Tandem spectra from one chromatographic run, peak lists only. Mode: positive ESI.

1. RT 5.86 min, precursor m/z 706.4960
Ion m/z  rel. int.
495.266  100
439.203  58
607.391  51
551.328  49
663.454  34
383.141  33
496.269  28
608.394  18
552.332  15
440.207  14
327.078  13
664.457  13
384.144  6
497.272  3
609.397  3
665.462  2
553.335  2
577.518  2

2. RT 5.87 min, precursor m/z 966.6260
Ion m/z  rel. int.
259.169  100
260.172  17
203.107  12
404.197  8
390.184  4
219.174  4
372.170  3
405.199  3
623.247  3
219.105  3
902.566  2

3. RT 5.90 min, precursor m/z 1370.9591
Ion m/z  rel. int.
495.266  100
663.454  92
664.458  65
551.328  62
607.391  57
496.269  52
439.203  45
608.394  40
552.332  31
440.207  20
383.140  18
665.460  16
497.272  9
609.397  9
553.336  7
384.145  6
709.519  6
708.512  6

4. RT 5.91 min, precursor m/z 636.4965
Ion m/z  rel. int.
335.196  100
317.186  58
289.191  57
336.200  27
262.180  20
205.170  19
251.139  14
318.189  12
290.199  11
244.169  10
271.180  8
85.029  7
219.150  7
577.456  6
223.145  6
605.254  6
189.115  6
353.209  5

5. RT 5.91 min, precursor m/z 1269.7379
Ion m/z  rel. int.
607.292  100
608.294  40
547.270  20
548.273  8
609.297  4
461.232  3

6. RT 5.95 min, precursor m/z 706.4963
Ion m/z  rel. int.
495.266  100
607.391  64
551.328  56
439.203  49
663.454  44
496.269  28
383.141  24
608.394  21
552.332  18
664.457  15
440.207  11
327.077  10
384.145  5
609.400  4
497.273  3
665.460  3
577.519  2
553.334  2

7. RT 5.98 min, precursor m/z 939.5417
Ion m/z  rel. int.
629.224  100
556.195  92
630.227  53
557.198  45
661.253  25
662.253  18
558.197  17
631.226  17
497.182  15
498.185  9
597.204  7
663.252  7
569.204  7
404.208  6
219.178  5
570.219  5
555.199  5
524.182  5

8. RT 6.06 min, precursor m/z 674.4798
Ion m/z  rel. int.
239.091  100
257.102  49
193.086  36
221.081  27
313.163  17
240.095  13
211.097  13
258.105  7
165.091  6
254.211  5
194.089  5
175.076  5
447.356  4
222.088  3
294.138  3
369.235  3
421.263  3
135.082  3

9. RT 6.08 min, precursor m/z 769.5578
Ion m/z  rel. int.
352.176  100
334.164  98
288.159  48
306.169  35
408.238  34
270.148  25
316.154  24
353.179  24
242.154  24
335.168  24
260.164  23
243.137  11
409.242  9
289.168  7
261.145  7
317.158  6
298.143  6
307.177  5

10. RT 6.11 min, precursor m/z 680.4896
Ion m/z  rel. int.
495.266  100
288.123  98
306.133  98
439.203  64
551.329  49
607.390  42
496.269  40
383.141  36
663.454  29
151.039  26
260.128  25
362.197  21
608.394  21
552.334  20
440.206  20
664.457  17
232.133  16
327.079  16

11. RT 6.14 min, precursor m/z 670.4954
Ion m/z  rel. int.
250.144  100
210.076  87
182.081  83
610.469  77
396.275  62
456.296  58
294.134  54
284.149  54
208.133  43
228.087  41
326.160  40
340.212  33
164.071  33
452.338  31
251.147  29
305.211  29
611.469  28
136.076  25

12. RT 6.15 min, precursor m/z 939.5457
Ion m/z  rel. int.
556.196  100
629.225  91
557.197  53
630.227  51
527.206  33
661.253  29
497.182  22
601.230  21
631.224  19
602.233  18
558.195  18
662.254  17
498.183  13
569.205  11
581.242  11
603.230  10
524.166  9
526.221  7

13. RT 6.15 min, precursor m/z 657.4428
Ion m/z  rel. int.
347.124  100
379.150  71
348.127  23
380.153  15
361.140  12
273.091  10
291.097  8
89.061  7
83.086  7
97.102  6
347.086  5
111.118  5
329.117  4
95.086  4
245.094  4
301.122  3
81.071  3
298.099  2

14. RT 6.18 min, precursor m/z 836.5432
Ion m/z  rel. int.
403.150  100
494.192  67
462.166  61
404.154  27
495.196  23
463.168  18
343.131  15
434.180  9
416.169  9
97.102  8
335.263  8
327.138  7
681.460  4
403.101  4
344.137  4
388.172  4
83.086  3
526.227  3

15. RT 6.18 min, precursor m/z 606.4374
Ion m/z  rel. int.
322.165  100
276.159  31
304.154  25
434.290  25
323.168  24
547.273  21
546.424  11
435.301  10
495.275  10
547.425  8
548.281  6
322.129  5
192.067  4
258.152  4
305.163  4
217.124  4
277.165  3
262.149  3

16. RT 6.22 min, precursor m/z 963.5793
Ion m/z  rel. int.
653.261  100
635.252  67
581.240  63
654.266  50
599.250  47
636.257  40
685.280  30
859.542  28
603.225  27
963.576  23
593.237  21
877.546  19
559.235  19
652.251  16
582.254  15
860.559  15
931.577  13
571.267  11

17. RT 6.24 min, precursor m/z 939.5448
Ion m/z  rel. int.
601.230  100
602.232  96
603.231  53
556.193  51
629.224  46
525.214  31
526.216  28
630.226  27
557.195  26
527.210  23
555.188  22
513.177  16
661.250  15
514.179  12
631.224  9
604.231  9
662.251  8
497.180  7

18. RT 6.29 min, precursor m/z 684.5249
Ion m/z  rel. int.
309.133  100
235.133  34
382.222  21
263.128  21
210.079  19
310.142  17
624.486  16
589.446  16
277.181  15
494.350  13
270.101  11
281.144  11
137.061  11
313.278  10
590.462  10
117.092  9
291.128  8
625.498  8

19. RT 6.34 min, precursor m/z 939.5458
Ion m/z  rel. int.
601.230  100
602.232  93
629.225  58
603.231  50
556.193  47
630.227  33
525.214  31
526.216  26
557.195  23
555.187  21
661.246  18
527.212  16
513.177  14
514.178  11
662.248  10
631.225  10
604.233  9
574.244  8

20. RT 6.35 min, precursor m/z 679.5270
Ion m/z  rel. int.
335.196  100
391.259  46
279.134  42
495.266  37
465.334  37
439.203  25
336.199  23
409.270  19
117.092  15
177.057  15
297.149  14
353.215  14
251.143  13
595.481  13
102.069  13
679.532  12
392.269  12
383.147  11

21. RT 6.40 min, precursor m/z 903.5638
Ion m/z  rel. int.
625.266  100
538.256  92
565.244  74
537.250  69
503.245  60
903.570  50
539.261  38
626.270  38
309.133  34
566.248  32
521.254  30
607.255  25
504.247  25
885.570  15
581.281  15
627.272  14
547.244  14
493.267  13

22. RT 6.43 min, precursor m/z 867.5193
Ion m/z  rel. int.
799.533  100
800.536  65
521.306  20
519.298  14
801.544  7
81.070  5
520.298  4
117.092  4
146.095  4
85.029  3
95.086  3
91.040  3
109.102  3
323.199  3
89.060  3
522.320  3
401.065  2
243.085  2

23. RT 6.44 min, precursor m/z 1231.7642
Ion m/z  rel. int.
219.174  100
259.169  42
260.172  40
369.203  33
1199.766  29
1198.765  28
1157.689  26
301.176  24
1158.687  24
1231.761  18
220.182  16
703.433  14
427.252  13
413.237  12
994.626  12
261.178  10
1159.694  8
937.549  7

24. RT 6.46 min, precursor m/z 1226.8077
Ion m/z  rel. int.
259.169  100
260.172  16
203.107  13
219.174  7

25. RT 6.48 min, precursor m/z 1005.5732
Ion m/z  rel. int.
937.587  100
938.590  59
681.344  17
939.587  16
659.362  13
405.145  7
556.206  7
682.364  7
629.237  7
519.302  6
85.029  3
97.029  3
497.314  3
421.136  3
660.373  3
347.101  2
93.070  2
727.268  2

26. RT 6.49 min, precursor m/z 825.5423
Ion m/z  rel. int.
334.165  100
825.550  83
288.159  40
306.169  33
352.175  27
335.168  27
260.165  27
519.292  27
270.149  13
316.155  12
547.326  12
520.298  9
307.178  8
81.071  8
95.087  7
146.096  7
117.092  7
124.082  7

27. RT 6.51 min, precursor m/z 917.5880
Ion m/z  rel. int.
551.265  100
552.270  58
639.292  22
641.301  19
553.275  18
581.277  17
640.286  14
503.246  13
579.267  8
479.252  8
314.180  8
607.268  8
580.273  7
547.245  7
565.253  7
885.565  7
89.060  7
360.186  6

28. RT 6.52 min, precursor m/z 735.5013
Ion m/z  rel. int.
735.503  100
221.081  74
458.204  56
193.086  56
239.091  49
257.102  44
102.068  20
124.081  15
117.092  14
168.109  13
195.104  11
175.078  10
240.099  10
194.092  10
459.216  9
165.093  9
87.045  9
190.123  9

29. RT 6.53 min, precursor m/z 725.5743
Ion m/z  rel. int.
294.133  100
312.143  50
228.087  40
182.081  38
340.212  25
336.143  25
666.532  24
200.095  24
210.076  20
244.133  19
246.149  19
295.137  18
452.336  16
248.128  16
554.407  16
98.060  15
290.138  15
322.207  14

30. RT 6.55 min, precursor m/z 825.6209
Ion m/z  rel. int.
352.176  100
334.165  84
288.159  28
306.169  27
353.179  22
260.164  18
242.154  17
270.149  17
316.154  16
335.168  16
289.166  5
243.141  5
307.176  5
464.301  5
261.151  4
117.091  4
244.173  4
317.158  4

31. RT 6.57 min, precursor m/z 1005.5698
Ion m/z  rel. int.
937.587  100
938.590  67
681.345  21
556.208  16
629.235  14
939.609  13
659.376  11
97.029  5
85.029  5
682.357  5
405.143  5
347.098  5
437.204  4
91.040  4
497.313  4
727.266  4
520.310  4
95.086  3

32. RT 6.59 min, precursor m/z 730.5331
Ion m/z  rel. int.
239.091  100
730.523  50
391.282  32
294.134  25
211.100  20
257.102  20
477.319  17
240.099  13
312.150  10
193.089  10
124.082  10
117.092  9
478.331  8
102.068  8
603.546  8
221.084  8
299.117  8
133.087  7

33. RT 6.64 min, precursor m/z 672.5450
Ion m/z  rel. int.
213.076  100
214.079  15
195.065  14
167.070  12
139.077  10
231.090  9
89.061  8
185.083  8
102.069  7
124.082  7
268.194  6
117.092  6
343.216  6
146.095  4
447.354  4
133.087  3
177.057  3
87.045  3

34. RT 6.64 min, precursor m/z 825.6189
Ion m/z  rel. int.
352.176  100
334.165  78
288.159  39
270.149  26
242.158  26
316.155  24
353.178  21
477.318  17
260.164  15
243.141  14
335.174  14
306.174  13
124.082  12
102.068  11
486.363  11
394.193  11
95.086  10
89.061  10

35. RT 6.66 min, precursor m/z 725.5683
Ion m/z  rel. int.
250.144  100
119.086  60
208.133  59
294.133  22
210.076  20
251.147  16
312.143  14
164.071  9
666.543  8
350.203  8
238.075  7
685.452  7
209.140  7
480.340  7
182.084  6
120.090  6
382.230  6
424.277  6

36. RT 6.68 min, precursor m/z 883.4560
Ion m/z  rel. int.
883.461  100
605.237  74
329.027  41
606.238  27
270.986  23
607.252  18
323.196  13
547.245  11
289.000  9
286.984  4
198.967  3
117.092  3
324.202  3
834.067  2
89.060  2
133.087  2
330.034  2
182.973  2

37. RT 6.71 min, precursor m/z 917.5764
Ion m/z  rel. int.
551.265  100
552.269  61
639.284  19
640.284  14
641.285  14
553.277  10
537.258  8
565.253  7
493.267  7
609.252  7
479.252  6
607.263  5
547.245  5
117.092  3
124.082  3
608.269  3
146.095  3
579.271  3

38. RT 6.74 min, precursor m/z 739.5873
Ion m/z  rel. int.
308.149  100
262.143  19
309.152  19
290.138  12
234.149  11
280.154  10
216.138  10
244.133  9
575.429  8
218.154  7
102.067  5
272.128  5
326.161  5
117.092  5
391.281  4
308.116  4
447.348  4
576.430  4

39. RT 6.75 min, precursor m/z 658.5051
Ion m/z  rel. int.
658.502  100
546.375  16
434.252  9
547.379  7
297.211  2
435.260  2
227.094  1
416.245  1
545.373  1
322.130  1
117.092  1
102.068  1
317.153  1
89.060  1
153.093  1
190.122  1
417.252  1
225.077  1

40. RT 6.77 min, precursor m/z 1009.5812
Ion m/z  rel. int.
406.186  100
977.560  31
388.176  30
978.569  26
407.195  23
775.544  19
342.175  18
699.277  17
669.270  16
630.243  15
324.166  14
557.210  14
296.167  14
314.178  13
979.584  13
360.184  11
558.208  8
424.201  7

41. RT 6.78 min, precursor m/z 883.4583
Ion m/z  rel. int.
605.238  100
883.460  94
329.026  32
606.242  25
776.550  24
775.547  21
270.990  19
323.200  15
573.207  7
117.092  7
593.285  6
777.545  5
547.238  5
607.263  5
644.107  4
87.045  4
316.100  4
410.093  4

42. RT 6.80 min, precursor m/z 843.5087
Ion m/z  rel. int.
775.533  100
776.536  50
519.293  23
497.309  17
520.307  12
305.153  11
777.562  10
339.113  9
219.177  9
95.086  7
81.071  5
783.594  4
97.029  4
293.105  4
107.050  3
784.598  3
146.095  3
87.045  3

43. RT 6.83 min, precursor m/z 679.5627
Ion m/z  rel. int.
264.123  100
282.133  68
192.139  27
495.267  18
190.125  14
236.132  12
551.340  12
163.114  12
283.140  12
265.131  11
607.401  10
439.206  5
264.097  5
124.082  4
168.107  4
165.128  4
218.121  4
551.505  3

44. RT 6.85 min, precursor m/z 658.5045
Ion m/z  rel. int.
658.502  100
227.092  88
269.102  18
546.378  13
228.097  13
223.100  11
209.084  9
153.093  8
547.389  8
255.090  7
227.071  5
181.087  4
297.208  3
199.098  3
89.060  3
251.095  3
434.258  3
325.167  3

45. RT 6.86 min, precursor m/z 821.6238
Ion m/z  rel. int.
305.149  100
821.629  89
102.069  40
277.154  38
117.092  31
146.096  27
345.223  24
133.088  24
761.617  24
87.045  22
124.082  21
89.060  19
80.055  19
306.155  17
323.164  17
435.288  16
762.608  15
447.351  11

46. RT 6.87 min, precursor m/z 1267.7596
Ion m/z  rel. int.
219.174  100
1199.775  58
1200.779  55
620.188  8
220.180  8
852.707  7
697.793  7
116.120  6
291.244  6
130.910  6
276.904  6
84.887  5

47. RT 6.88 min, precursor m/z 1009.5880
Ion m/z  rel. int.
318.160  100
308.139  66
406.186  55
940.602  25
699.264  25
977.566  22
319.168  21
388.176  20
290.169  19
941.629  17
309.148  17
978.584  14
558.207  13
292.185  13
631.236  12
407.198  12
342.176  11
262.138  11

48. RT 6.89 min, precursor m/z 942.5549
Ion m/z  rel. int.
558.196  100
631.227  91
559.198  57
632.228  49
557.197  39
630.228  35
663.252  32
349.199  26
664.265  24
499.196  17
571.222  16
102.069  15
665.449  15
633.251  15
498.191  14
685.377  13
556.206  13
117.092  13

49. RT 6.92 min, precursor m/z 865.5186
Ion m/z  rel. int.
533.254  100
593.276  89
534.258  45
594.279  35
592.269  25
460.223  12
305.149  12
459.227  11
461.242  9
81.071  8
641.527  8
277.157  6
323.165  4
535.273  3
435.298  3
547.417  3
390.190  3
848.602  3

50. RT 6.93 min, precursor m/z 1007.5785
Ion m/z  rel. int.
939.602  100
940.604  60
556.193  43
629.226  35
557.201  27
683.360  19
630.240  15
406.195  12
941.625  12
318.165  11
661.266  6
607.228  6
521.316  5
631.235  5
659.369  5
558.211  5
651.217  4
777.564  4

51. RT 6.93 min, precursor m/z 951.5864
Ion m/z  rel. int.
406.186  100
951.599  87
597.237  70
883.458  60
605.238  47
884.461  38
342.172  35
598.240  34
388.174  33
672.292  29
885.486  28
538.230  26
673.293  25
641.266  23
329.033  22
404.177  22
314.180  22
539.238  20

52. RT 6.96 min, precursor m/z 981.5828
Ion m/z  rel. int.
299.061  100
91.057  70
167.056  61
359.029  51
406.186  50
239.095  45
300.062  41
355.071  40
225.043  37
611.263  34
301.064  32
963.598  29
360.036  28
281.133  25
639.253  25
671.282  24
342.176  23
285.013  22

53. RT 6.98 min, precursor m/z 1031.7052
Ion m/z  rel. int.
595.470  100
134.982  94
707.463  69
596.475  39
347.219  32
708.466  29
965.621  26
573.489  21
95.086  16
81.071  10
574.502  10
348.230  9
93.071  7
597.488  6
681.344  5
79.055  4
83.086  4
109.102  3

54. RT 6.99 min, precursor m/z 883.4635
Ion m/z  rel. int.
883.461  100
605.236  99
329.029  63
270.986  41
606.238  31
607.251  29
814.528  20
311.118  19
815.524  14
323.197  13
513.185  9
587.219  8
117.092  7
573.206  7
286.984  6
177.056  6
547.236  6
604.228  5

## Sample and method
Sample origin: Zea mays with Bacillus subtilis
MS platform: Q-Exactive
Preparation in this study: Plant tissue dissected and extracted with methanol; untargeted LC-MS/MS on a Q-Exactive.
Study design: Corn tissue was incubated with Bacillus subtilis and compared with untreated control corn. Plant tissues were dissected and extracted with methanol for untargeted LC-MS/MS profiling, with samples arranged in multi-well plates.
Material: corn plant tissue
Treatment: Bacillus subtilis inoculation
Extract: methanol
Study: Corn-Bacillus Interaction V
